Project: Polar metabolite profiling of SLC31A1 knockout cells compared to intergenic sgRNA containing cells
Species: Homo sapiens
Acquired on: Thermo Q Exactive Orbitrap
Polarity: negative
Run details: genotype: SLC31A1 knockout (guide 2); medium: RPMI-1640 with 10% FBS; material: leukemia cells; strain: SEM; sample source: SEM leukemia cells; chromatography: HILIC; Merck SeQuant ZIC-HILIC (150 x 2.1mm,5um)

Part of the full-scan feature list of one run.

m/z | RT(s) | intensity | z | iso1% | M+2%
94.981 | 964 | 8.9e6 | - | - | -
94.981 | 982 | 8.6e6 | - | - | -
232.925 | 1005 | 1.8e6 | - | - | -
94.981 | 1020 | 9.4e6 | - | - | -
172.958 | 1020 | 5.9e6 | - | - | -
94.981 | 1024 | 8.9e6 | - | - | -
172.958 | 1030 | 5.6e6 | - | - | -
94.981 | 1040 | 9.1e6 | - | - | -
94.981 | 1048 | 9.1e6 | - | - | -
94.980 | 1067 | 8.7e6 | - | - | -
140.978 | 1085 | 4.3e6 | - | - | -
80.012 | 1085 | 2.8e6 | - | - | -
632.795 | 1085 | 1.6e6 | - | - | -
162.960 | 1086 | 8.3e7 | - | - | -
294.904 | 1086 | 3.8e7 | 1 | 4 | 2
122.967 | 1086 | 3.1e7 | 1 | 1 | -
166.957 | 1086 | 9.6e6 | 1 | 3 | 2
824.729 | 1086 | 5.0e6 | 1 | 11 | 4
206.950 | 1086 | 3.9e6 | - | - | -
718.764 | 1086 | 3.2e6 | - | - | -
145.983 | 1086 | 2.7e6 | - | - | -
930.693 | 1086 | 2.1e6 | 1 | 14 | 6
228.932 | 1087 | 7.3e7 | 1 | 2 | -
334.896 | 1087 | 4.4e7 | 1 | 4 | 2
400.868 | 1087 | 4.4e7 | 1 | 5 | 2
188.939 | 1087 | 3.0e7 | 1 | 2 | 2
268.924 | 1087 | 2.4e7 | 1 | 3 | -
440.860 | 1087 | 1.8e7 | 1 | 5 | 3
367.882 | 1087 | 1.1e7 | 1 | 6 | -
100.985 | 1087 | 1.0e7 | - | - | -
546.823 | 1087 | 5.5e6 | 1 | 6 | 3
312.914 | 1087 | 3.8e6 | 1 | 5 | -
202.953 | 1087 | 2.6e6 | - | - | -
665.780 | 1087 | 1.9e6 | 1 | 11 | -
559.815 | 1087 | 1.8e6 | 1 | 10 | -
96.988 | 1087 | 1.7e6 | - | - | -
347.886 | 1089 | 1.2e7 | 1 | 5 | -
506.832 | 1089 | 1.0e7 | - | - | -
612.799 | 1089 | 8.7e6 | 1 | 9 | 3
184.968 | 1089 | 3.0e6 | 1 | 3 | -
314.900 | 1089 | 1.8e6 | - | - | -
144.975 | 1089 | 1.6e6 | 1 | 7 | -
244.906 | 1107 | 2.4e6 | 1 | 3 | 8
204.913 | 1108 | 3.0e6 | 1 | 2 | 7
178.934 | 1108 | 1.8e6 | 1 | 1 | 8
94.980 | 1112 | 5.0e6 | - | - | -
138.941 | 1112 | 1.9e6 | 1 | 1 | 7
220.887 | 1116 | 3.1e6 | 1 | 2 | 14
95.986 | 1117 | 2.2e6 | - | - | -
236.861 | 1118 | 1.8e6 | 1 | 3 | 21
94.980 | 1119 | 4.7e6 | - | - | -
116.959 | 1119 | 4.6e6 | 1 | 1 | 8
160.949 | 1119 | 1.8e6 | - | - | -
94.981 | 1155 | 5.5e6 | - | - | -
94.981 | 1166 | 5.3e6 | - | - | -
94.981 | 1173 | 5.5e6 | - | - | -
94.981 | 1181 | 5.5e6 | - | - | -
